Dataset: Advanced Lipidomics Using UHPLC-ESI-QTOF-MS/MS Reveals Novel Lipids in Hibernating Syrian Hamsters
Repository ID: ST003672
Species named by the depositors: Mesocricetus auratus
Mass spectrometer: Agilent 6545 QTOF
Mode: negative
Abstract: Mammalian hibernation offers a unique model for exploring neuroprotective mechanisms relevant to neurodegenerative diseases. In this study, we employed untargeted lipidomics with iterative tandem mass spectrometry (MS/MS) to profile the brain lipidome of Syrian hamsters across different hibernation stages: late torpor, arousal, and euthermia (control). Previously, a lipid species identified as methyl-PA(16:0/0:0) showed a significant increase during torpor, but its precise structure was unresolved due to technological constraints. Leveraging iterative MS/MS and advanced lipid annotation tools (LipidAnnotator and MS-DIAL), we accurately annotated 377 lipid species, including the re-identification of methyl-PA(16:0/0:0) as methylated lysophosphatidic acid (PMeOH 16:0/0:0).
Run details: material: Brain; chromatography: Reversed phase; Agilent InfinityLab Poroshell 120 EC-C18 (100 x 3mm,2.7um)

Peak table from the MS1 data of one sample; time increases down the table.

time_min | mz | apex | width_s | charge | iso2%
4.13 | 413.343 | 9.6e2 | 4 | - | -
4.14 | 941.003 | 2.3e3 | 19 | - | -
4.14 | 508.341 | 2.1e3 | 3 | - | -
4.14 | 519.282 | 6.8e2 | 11 | - | -
4.14 | 850.580 | 1.3e3 | 4 | 1 | -
4.14 | 845.502 | 7.5e2 | 4 | - | -
4.14 | 187.097 | 6.3e2 | 8 | - | -
4.16 | 844.498 | 1.6e3 | 4 | - | -
4.16 | 1035.991 | 6.5e2 | 13 | - | -
4.16 | 359.295 | 1.2e3 | 3 | - | -
4.16 | 265.253 | 7.7e2 | 3 | - | -
4.17 | 461.331 | 6.5e2 | 10 | - | -
4.18 | 614.544 | 2.0e3 | 4 | 1 | -
4.18 | 667.587 | 1.9e3 | 4 | 1 | -
4.19 | 402.307 | 9.4e2 | 3 | - | -
4.19 | 422.312 | 8.1e2 | 4 | - | -
4.19 | 495.367 | 3.5e3 | 7 | 1 | -
4.19 | 423.310 | 2.2e3 | 4 | - | -
4.19 | 425.306 | 1.8e3 | 4 | 1 | -
4.19 | 424.311 | 1.3e3 | 4 | - | -
4.19 | 437.274 | 8.5e2 | 5 | 1 | -
4.19 | 534.356 | 3.8e3 | 3 | 1 | 12
4.19 | 403.304 | 3.4e3 | 3 | 1 | 51
4.21 | 616.360 | 7.9e2 | 2 | - | -
4.21 | 477.288 | 6.9e2 | 4 | - | -
4.21 | 435.346 | 6.9e2 | 6 | - | -
4.22 | 419.263 | 8.5e2 | 3 | - | -
4.22 | 147.004 | 8.8e2 | 20 | - | -
4.22 | 559.384 | 7.0e2 | 6 | 1 | -
4.23 | 158.975 | 8.7e2 | 3 | - | -
4.23 | 827.493 | 5.9e2 | 8 | - | -
4.25 | 355.321 | 2.2e3 | 5 | 1 | -
4.25 | 684.424 | 7.7e2 | 3 | - | -
4.25 | 453.299 | 5.9e2 | 3 | - | -
4.25 | 468.282 | 2.5e3 | 6 | - | -
4.25 | 415.319 | 2.5e3 | 4 | - | -
4.25 | 521.275 | 1.1e3 | 5 | 1 | -
4.25 | 503.358 | 9.0e2 | 4 | - | -
4.26 | 455.278 | 6.2e2 | 11 | - | -
4.26 | 501.343 | 1.1e3 | 5 | - | -
4.27 | 112.986 | 3.2e3 | 19 | - | -
4.27 | 416.321 | 6.9e2 | 5 | - | -
4.27 | 496.328 | 5.9e2 | 3 | - | -
4.27 | 469.306 | 2.9e3 | 18 | 1 | -
4.27 | 340.285 | 9.9e2 | 2 | - | -
4.27 | 547.384 | 8.1e2 | 5 | 1 | -
4.27 | 864.555 | 7.3e2 | 18 | - | -
4.27 | 102.965 | 6.1e2 | 5 | - | -
4.28 | 515.358 | 3.7e3 | 8 | - | -
4.28 | 403.264 | 7.9e2 | 22 | - | -
4.28 | 590.478 | 6.5e2 | 2 | - | -
4.28 | 577.420 | 6.0e2 | 5 | - | -
4.29 | 381.336 | 1.1e3 | 7 | - | -
4.29 | 851.584 | 6.0e2 | 3 | - | -
4.29 | 516.362 | 1.5e3 | 7 | 1 | -
4.29 | 650.500 | 5.8e2 | 3 | - | -
4.30 | 101.934 | 1.9e3 | 17 | - | -
4.30 | 477.289 | 1.3e3 | 6 | 1 | -
4.30 | 239.067 | 9.1e2 | 8 | - | -
4.30 | 676.491 | 8.2e2 | 1 | - | -
4.30 | 653.473 | 7.8e2 | 3 | - | -
4.30 | 437.274 | 2.8e3 | 6 | 1 | -
4.30 | 614.543 | 2.1e3 | 6 | - | -
4.30 | 850.579 | 1.1e3 | 8 | - | -
4.30 | 282.956 | 6.2e2 | 9 | - | -
4.30 | 142.020 | 6.0e2 | 10 | - | -
4.31 | 675.459 | 1.2e3 | 5 | 1 | -
4.31 | 508.345 | 1.1e3 | 2 | - | -
4.31 | 44.999 | 9.9e2 | 4 | - | -
4.31 | 803.503 | 8.5e2 | 11 | - | -
4.31 | 98.939 | 8.4e2 | 22 | - | -
4.31 | 559.300 | 8.4e2 | 6 | - | -
4.31 | 418.214 | 7.8e2 | 5 | - | -
4.31 | 715.608 | 7.7e2 | 5 | 1 | -
4.31 | 523.338 | 7.3e2 | 6 | - | -
4.31 | 239.063 | 7.0e2 | 2 | - | -
4.31 | 183.005 | 6.6e2 | 14 | - | -
4.31 | 868.528 | 6.1e2 | 13 | - | -
4.32 | 424.311 | 3.5e3 | 5 | - | -
4.32 | 297.152 | 2.9e3 | 7 | 1 | -
4.32 | 763.608 | 1.9e3 | 4 | 1 | -
4.32 | 785.496 | 1.7e3 | 6 | - | -
4.32 | 801.493 | 1.3e3 | 5 | - | -
4.32 | 457.226 | 1.0e3 | 5 | - | -
4.32 | 826.488 | 8.9e2 | 11 | - | -
4.32 | 816.532 | 8.3e2 | 12 | - | -
4.32 | 874.542 | 7.9e2 | 6 | - | -
4.32 | 804.507 | 7.7e2 | 8 | - | -
4.32 | 691.455 | 7.7e2 | 10 | 1 | -
4.32 | 80.917 | 6.7e2 | 8 | - | -
4.32 | 808.479 | 6.6e2 | 5 | - | -
4.32 | 91.022 | 6.3e2 | 3 | - | -
4.32 | 124.966 | 6.2e2 | 7 | - | -
4.32 | 419.263 | 3.7e3 | 6 | 1 | -
4.32 | 402.307 | 3.2e3 | 4 | - | -
4.32 | 830.518 | 2.4e3 | 10 | 1 | -
4.32 | 722.598 | 2.1e3 | 3 | - | -
4.32 | 265.147 | 2.1e3 | 11 | 1 | -
4.32 | 743.602 | 2.1e3 | 3 | 1 | -
4.32 | 422.313 | 1.8e3 | 5 | - | -
4.32 | 812.508 | 1.6e3 | 16 | 1 | -
4.32 | 511.016 | 1.5e3 | 6 | - | -
4.32 | 786.501 | 1.4e3 | 12 | 1 | -
4.32 | 479.370 | 1.2e3 | 6 | - | -
4.32 | 593.019 | 1.1e3 | 6 | - | -
4.32 | 309.173 | 9.7e2 | 12 | - | -
4.32 | 856.532 | 8.4e2 | 11 | - | -
4.32 | 337.235 | 8.3e2 | 11 | - | -
4.32 | 123.969 | 7.6e2 | 10 | - | -
4.32 | 637.431 | 7.1e2 | 5 | - | -
4.32 | 675.020 | 6.9e2 | 4 | - | -
4.32 | 758.532 | 6.7e2 | 6 | 1 | -
4.32 | 774.525 | 6.6e2 | 12 | - | -
4.32 | 337.203 | 6.4e2 | 11 | - | -
4.32 | 683.581 | 6.1e2 | 4 | - | -
4.33 | 480.325 | 3.3e3 | 106 | - | -
4.33 | 854.518 | 1.5e3 | 11 | - | -
4.33 | 383.299 | 1.3e3 | 4 | - | -
4.33 | 810.494 | 1.1e3 | 9 | 1 | -
4.33 | 223.021 | 9.7e2 | 13 | - | -
4.33 | 767.485 | 9.6e2 | 7 | - | -
4.33 | 560.372 | 7.8e2 | 3 | 1 | -
4.33 | 769.497 | 7.5e2 | 14 | - | -
4.33 | 96.960 | 7.4e2 | 12 | - | -
4.33 | 933.532 | 7.0e2 | 5 | 1 | -
4.33 | 772.511 | 6.6e2 | 15 | - | -
4.33 | 858.546 | 6.3e2 | 9 | - | -
4.33 | 762.493 | 5.9e2 | 14 | - | -
4.35 | 450.305 | 2.3e3 | 6 | - | -
4.35 | 534.356 | 1.6e3 | 5 | - | -
4.35 | 439.270 | 1.4e3 | 6 | - | -
4.35 | 119.924 | 1.1e3 | 12 | - | -
4.35 | 449.308 | 7.4e2 | 5 | - | -
4.35 | 729.471 | 6.3e2 | 5 | - | -
4.35 | 842.551 | 6.0e2 | 8 | - | -
4.36 | 779.505 | 1.4e3 | 8 | 1 | -
4.36 | 828.504 | 1.4e3 | 5 | - | -
4.36 | 840.533 | 9.4e2 | 10 | 1 | -
4.36 | 613.387 | 7.6e2 | 5 | - | -
4.36 | 551.012 | 6.6e2 | 11 | - | -
4.36 | 341.269 | 6.1e2 | 11 | - | -
4.36 | 353.205 | 6.1e2 | 5 | - | -
4.36 | 452.374 | 5.9e2 | 3 | - | -
4.37 | 319.231 | 3.5e3 | 10 | 1 | -
4.37 | 701.474 | 1.6e3 | 9 | 1 | -
4.37 | 825.513 | 1.2e3 | 11 | - | -
4.37 | 528.352 | 1.2e3 | 5 | - | -
4.37 | 788.514 | 7.3e2 | 7 | - | -
4.37 | 855.522 | 6.8e2 | 11 | - | -
4.37 | 461.334 | 6.7e2 | 20 | - | -
4.37 | 673.445 | 6.4e2 | 4 | - | -
4.37 | 746.498 | 5.9e2 | 10 | - | -
4.38 | 407.281 | 3.5e3 | 17 | - | -
4.38 | 529.350 | 2.3e3 | 5 | 1 | -
4.38 | 451.337 | 1.1e3 | 4 | - | -
4.38 | 916.583 | 1.0e3 | 9 | 1 | -
4.38 | 610.504 | 8.3e2 | 6 | - | -
4.38 | 799.516 | 6.9e2 | 11 | - | -
4.38 | 983.019 | 6.5e2 | 2 | - | -
4.38 | 461.361 | 6.4e2 | 5 | - | -
4.38 | 382.334 | 6.1e2 | 18 | - | -
4.38 | 733.469 | 5.9e2 | 7 | - | -
4.38 | 99.925 | 2.1e3 | 60 | - | -
4.38 | 513.354 | 1.8e3 | 4 | - | -
4.38 | 481.322 | 1.6e3 | 16 | - | -
4.38 | 655.587 | 1.4e3 | 3 | - | -
4.38 | 715.455 | 1.4e3 | 5 | 1 | -
4.38 | 689.479 | 1.1e3 | 5 | 1 | -
4.38 | 797.510 | 7.5e2 | 13 | - | -
4.38 | 645.472 | 6.1e2 | 4 | - | -
4.39 | 507.354 | 1.5e3 | 64 | - | -
4.39 | 590.479 | 1.2e3 | 3 | - | -
4.39 | 635.416 | 1.2e3 | 4 | 1 | -
4.39 | 638.390 | 1.1e3 | 4 | - | -
4.39 | 575.394 | 1.1e3 | 4 | 1 | -
4.39 | 523.363 | 9.3e2 | 5 | - | -
4.39 | 848.559 | 8.9e2 | 8 | - | -
4.39 | 435.346 | 6.3e2 | 3 | - | -
4.39 | 626.500 | 6.2e2 | 6 | - | -
4.40 | 294.180 | 6.2e2 | 12 | - | -
4.40 | 908.574 | 6.1e2 | 4 | - | -
4.41 | 89.025 | 6.9e2 | 4 | - | -
4.41 | 497.347 | 6.2e2 | 5 | - | -
4.42 | 411.283 | 8.9e2 | 9 | - | -
4.42 | 781.505 | 8.1e2 | 9 | - | -
4.42 | 699.460 | 7.0e2 | 13 | 1 | -
4.42 | 794.498 | 6.7e2 | 11 | - | -
4.42 | 763.507 | 1.3e3 | 9 | 1 | -
4.42 | 408.283 | 1.2e3 | 11 | - | -
4.42 | 836.509 | 7.7e2 | 12 | 1 | -
4.42 | 170.833 | 6.1e2 | 9 | - | -
4.42 | 444.262 | 6.0e2 | 16 | - | -
4.43 | 410.280 | 1.8e3 | 11 | - | -
4.43 | 717.469 | 1.7e3 | 7 | - | -
4.43 | 707.509 | 1.6e3 | 5 | 1 | -
4.43 | 786.525 | 1.0e3 | 6 | - | -
4.43 | 689.556 | 8.8e2 | 6 | - | -
4.43 | 725.518 | 7.6e2 | 5 | 1 | -
4.43 | 767.528 | 7.5e2 | 7 | - | -
4.43 | 735.472 | 7.3e2 | 9 | - | -
4.43 | 735.501 | 7.0e2 | 7 | - | -
4.43 | 541.373 | 6.8e2 | 5 | - | -
4.43 | 839.525 | 6.0e2 | 17 | - | -
4.44 | 802.503 | 1.3e3 | 14 | - | -
4.44 | 739.499 | 1.2e3 | 5 | - | -
4.44 | 715.489 | 7.9e2 | 3 | - | -
4.44 | 608.489 | 7.8e2 | 4 | - | -
4.44 | 783.520 | 6.9e2 | 9 | - | -
4.44 | 761.490 | 6.9e2 | 14 | - | -
4.44 | 559.386 | 6.8e2 | 4 | - | -
4.44 | 503.297 | 6.8e2 | 3 | - | -
4.44 | 805.516 | 6.6e2 | 15 | 1 | -
4.44 | 109.012 | 6.0e2 | 7 | - | -
4.44 | 800.482 | 5.8e2 | 9 | - | -
4.44 | 996.009 | 2.7e3 | 171 | - | -
4.44 | 292.203 | 1.8e3 | 11 | - | -
4.44 | 509.346 | 1.7e3 | 4 | - | -
4.44 | 381.316 | 1.1e3 | 5 | - | -
4.44 | 765.472 | 9.7e2 | 9 | - | -
4.44 | 723.503 | 7.7e2 | 10 | 1 | -
4.44 | 747.501 | 7.4e2 | 4 | - | -
4.44 | 824.508 | 7.4e2 | 10 | - | -
4.44 | 789.517 | 7.0e2 | 14 | - | -
4.44 | 775.477 | 6.9e2 | 16 | - | -
4.44 | 671.484 | 6.3e2 | 5 | - | -
4.44 | 731.486 | 6.1e2 | 13 | - | -
4.44 | 749.504 | 6.0e2 | 9 | - | -
4.45 | 293.177 | 2.9e3 | 13 | - | -
4.45 | 721.490 | 1.0e3 | 9 | 1 | -
4.45 | 796.512 | 8.6e2 | 10 | - | -
4.45 | 718.472 | 8.3e2 | 5 | - | -
4.45 | 788.510 | 7.2e2 | 10 | - | -
4.45 | 654.528 | 7.1e2 | 4 | - | -
4.45 | 271.227 | 7.0e2 | 22 | - | -
4.45 | 790.521 | 6.7e2 | 17 | - | -
4.45 | 355.285 | 6.2e2 | 9 | - | -
4.45 | 242.175 | 5.9e2 | 6 | - | -
4.45 | 814.522 | 1.9e3 | 12 | 1 | -
4.45 | 116.928 | 1.4e3 | 23 | - | -
4.45 | 383.316 | 1.2e3 | 10 | - | -
4.45 | 838.522 | 9.6e2 | 14 | - | -
4.45 | 809.515 | 8.4e2 | 10 | - | -
4.45 | 508.356 | 7.6e2 | 12 | - | -
4.45 | 691.553 | 7.2e2 | 15 | - | -
4.45 | 426.322 | 6.0e2 | 2 | - | -
4.46 | 703.572 | 7.9e2 | 10 | 1 | -
4.46 | 394.326 | 6.5e2 | 6 | - | -
4.46 | 744.486 | 6.3e2 | 14 | - | -
4.47 | 115.920 | 1.1e3 | 20 | - | -
4.47 | 729.472 | 6.5e2 | 3 | - | -
4.47 | 132.923 | 6.5e2 | 16 | - | -
4.48 | 653.474 | 6.8e2 | 8 | - | -
4.48 | 650.500 | 6.4e2 | 3 | - | -
4.48 | 521.379 | 6.7e2 | 5 | - | -
4.49 | 445.317 | 2.0e3 | 4 | 1 | -
4.49 | 543.389 | 1.9e3 | 6 | 1 | -
4.50 | 185.081 | 6.3e2 | 21 | - | -
4.50 | 822.546 | 1.4e3 | 9 | 1 | -
4.50 | 741.470 | 9.8e2 | 8 | 1 | -
4.51 | 211.062 | 9.2e2 | 14 | - | -
4.52 | 800.540 | 6.5e2 | 9 | 1 | -
4.52 | 727.489 | 6.2e2 | 7 | - | -
4.53 | 802.495 | 1.1e3 | 5 | - | -
4.53 | 846.547 | 8.5e2 | 4 | - | -
4.53 | 493.352 | 1.3e3 | 6 | 1 | -
4.53 | 725.475 | 5.9e2 | 14 | - | -
4.54 | 393.317 | 5.9e2 | 20 | - | -
4.54 | 786.525 | 1.0e3 | 4 | - | -
4.55 | 415.320 | 1.0e3 | 5 | - | -
4.55 | 431.337 | 3.2e3 | 3 | 1 | 16
4.56 | 1062.018 | 6.1e2 | 3 | 2 | -
4.57 | 369.337 | 1.2e3 | 6 | - | -
4.57 | 806.553 | 1.4e3 | 6 | - | -
4.57 | 469.292 | 1.2e3 | 2 | - | -
4.57 | 792.506 | 9.9e2 | 9 | - | -
4.57 | 399.326 | 6.5e2 | 3 | - | -
4.58 | 469.353 | 1.2e3 | 3 | - | -
4.58 | 517.298 | 9.6e2 | 24 | - | -
4.58 | 269.248 | 1.8e3 | 42 | 1 | -
4.58 | 418.332 | 1.7e3 | 4 | - | -
4.59 | 807.556 | 8.7e2 | 6 | - | -
4.59 | 818.517 | 8.7e2 | 13 | - | -
4.59 | 543.383 | 3.1e3 | 3 | - | -
4.59 | 606.378 | 1.3e3 | 3 | 1 | -
4.59 | 629.398 | 9.6e2 | 3 | 1 | -
4.59 | 398.334 | 7.5e2 | 25 | - | -
4.60 | 579.360 | 7.8e2 | 3 | 1 | 53
4.60 | 176.949 | 6.0e2 | 7 | - | -
4.60 | 398.314 | 5.9e2 | 3 | - | -
4.60 | 397.331 | 2.1e3 | 34 | - | -
4.60 | 544.386 | 9.8e2 | 3 | - | -
4.60 | 776.507 | 9.6e2 | 6 | - | -
4.61 | 581.404 | 1.2e3 | 3 | 1 | -
4.61 | 657.375 | 6.0e2 | 4 | - | -
4.61 | 102.965 | 5.9e2 | 6 | - | -
4.61 | 429.014 | 7.3e2 | 20 | - | -
4.63 | 787.504 | 7.0e2 | 6 | - | -
4.63 | 770.503 | 1.0e3 | 39 | - | -
4.64 | 798.526 | 9.3e2 | 6 | 1 | -
4.65 | 349.311 | 5.9e2 | 4 | - | -
4.66 | 569.400 | 8.1e2 | 4 | 1 | -
4.67 | 804.534 | 8.0e2 | 9 | - | -
4.67 | 802.519 | 2.0e3 | 10 | 1 | -
4.67 | 743.483 | 7.8e2 | 20 | - | -
4.68 | 729.506 | 2.2e3 | 5 | 1 | 27
4.68 | 571.435 | 1.1e3 | 6 | - | -
4.68 | 793.519 | 6.9e2 | 24 | - | -
4.68 | 786.526 | 9.8e2 | 2 | - | -
4.68 | 796.513 | 6.9e2 | 12 | - | -
4.69 | 846.548 | 9.2e2 | 4 | 1 | -
4.69 | 476.345 | 1.2e3 | 3 | - | -
4.69 | 337.236 | 6.0e2 | 14 | - | -
4.70 | 717.506 | 1.5e3 | 4 | 1 | -
4.70 | 471.280 | 9.0e2 | 26 | - | -
4.70 | 142.019 | 6.9e2 | 10 | - | -
4.71 | 581.404 | 2.6e3 | 5 | 1 | 14
4.71 | 397.311 | 2.0e3 | 4 | 1 | -
4.71 | 915.597 | 1.5e3 | 3 | - | -
4.71 | 521.383 | 8.2e2 | 3 | - | -
4.72 | 475.342 | 3.3e3 | 4 | - | -
4.72 | 784.485 | 1.2e3 | 6 | - | -
4.72 | 757.466 | 9.0e2 | 4 | 1 | -
4.72 | 800.541 | 8.9e2 | 6 | - | -
4.72 | 848.564 | 8.9e2 | 10 | 1 | -
4.72 | 807.505 | 7.9e2 | 7 | - | -
4.73 | 591.389 | 6.2e2 | 8 | - | -
4.74 | 493.351 | 7.4e2 | 7 | 1 | -
4.74 | 833.570 | 6.0e2 | 7 | - | -
4.74 | 479.373 | 2.5e3 | 4 | 1 | -
4.74 | 759.480 | 7.4e2 | 13 | - | -
4.75 | 917.539 | 1.0e3 | 3 | - | -
4.75 | 808.512 | 5.9e2 | 9 | - | -
4.76 | 414.359 | 1.7e3 | 3 | 1 | -
4.76 | 457.352 | 8.1e2 | 3 | 1 | -
4.76 | 800.507 | 6.3e2 | 6 | - | -
4.76 | 168.972 | 1.5e3 | 23 | - | -
4.77 | 719.486 | 3.8e3 | 10 | 1 | -
4.77 | 743.521 | 9.8e2 | 5 | - | -
4.77 | 901.543 | 9.5e2 | 3 | 1 | -
4.78 | 768.489 | 1.3e3 | 20 | - | -
4.79 | 393.301 | 7.9e2 | 3 | - | -
4.80 | 393.312 | 6.1e2 | 4 | - | -
4.80 | 745.501 | 1.5e3 | 11 | - | -
4.80 | 1251.084 | 5.9e2 | 3 | - | -
4.81 | 765.513 | 8.4e2 | 25 | - | -
4.81 | 794.500 | 9.3e2 | 7 | - | -
4.81 | 412.351 | 6.2e2 | 28 | - | -
4.82 | 223.024 | 8.8e2 | 5 | - | -
4.82 | 746.502 | 7.6e2 | 20 | - | -
4.82 | 791.510 | 8.8e2 | 13 | - | -
4.83 | 441.377 | 7.3e2 | 4 | - | -
4.83 | 1230.080 | 6.4e2 | 6 | 2 | -
4.83 | 751.486 | 6.3e2 | 5 | - | -
4.84 | 440.375 | 1.8e3 | 4 | - | -
4.84 | 96.960 | 6.8e2 | 21 | - | -
4.84 | 866.517 | 7.0e2 | 7 | 1 | -
4.85 | 936.607 | 1.4e3 | 5 | 1 | -
4.85 | 213.058 | 7.0e2 | 6 | - | -
4.85 | 750.481 | 1.0e3 | 4 | - | -
4.85 | 747.505 | 6.6e2 | 8 | - | -
4.85 | 1208.572 | 6.3e2 | 4 | 2 | -
4.86 | 729.506 | 3.0e3 | 6 | 1 | 22
4.86 | 411.347 | 1.6e3 | 44 | - | -
4.86 | 419.311 | 7.5e2 | 6 | - | -
4.86 | 549.379 | 6.3e2 | 10 | - | -
4.87 | 733.502 | 1.6e3 | 10 | - | -
4.87 | 745.600 | 5.9e2 | 4 | - | -
4.87 | 701.475 | 2.1e3 | 6 | - | -
4.87 | 427.342 | 9.8e2 | 4 | 1 | -
4.88 | 127.076 | 6.8e2 | 35 | - | -
4.88 | 411.277 | 5.9e2 | 49 | - | -
4.88 | 734.505 | 7.9e2 | 9 | 1 | -
4.89 | 702.479 | 1.1e3 | 5 | - | -
4.89 | 717.506 | 2.2e3 | 4 | 1 | -
4.89 | 591.389 | 7.1e2 | 4 | - | -
4.89 | 771.500 | 6.5e2 | 8 | - | -
4.90 | 483.347 | 8.8e2 | 3 | - | -
4.92 | 383.352 | 2.9e3 | 9 | 1 | -
4.92 | 983.019 | 8.3e2 | 2 | - | -
4.92 | 916.471 | 6.5e2 | 5 | 1 | -
4.93 | 916.588 | 2.3e3 | 5 | - | -
4.93 | 479.373 | 1.8e3 | 3 | 1 | -
4.93 | 938.572 | 6.9e2 | 3 | - | -
4.93 | 957.467 | 6.5e2 | 3 | - | -
4.93 | 271.227 | 6.2e2 | 4 | - | -
4.93 | 759.518 | 6.2e2 | 7 | - | -
4.93 | 421.306 | 1.4e3 | 3 | 1 | 32
4.93 | 998.591 | 1.1e3 | 4 | - | -
4.94 | 405.338 | 8.2e2 | 2 | - | -
4.94 | 916.974 | 6.6e2 | 5 | 2 | -
4.94 | 784.547 | 9.3e2 | 4 | 1 | -
4.94 | 875.463 | 6.9e2 | 6 | - | -
4.95 | 917.592 | 1.0e3 | 7 | - | -
4.95 | 999.595 | 6.0e2 | 4 | - | -
4.96 | 727.489 | 1.3e3 | 9 | 1 | -
4.96 | 983.019 | 8.5e2 | 4 | - | -
4.96 | 743.521 | 9.4e2 | 6 | - | -
4.96 | 529.461 | 5.9e2 | 4 | - | -
4.97 | 336.327 | 6.1e2 | 4 | - | -
4.98 | 715.491 | 1.2e3 | 6 | - | -
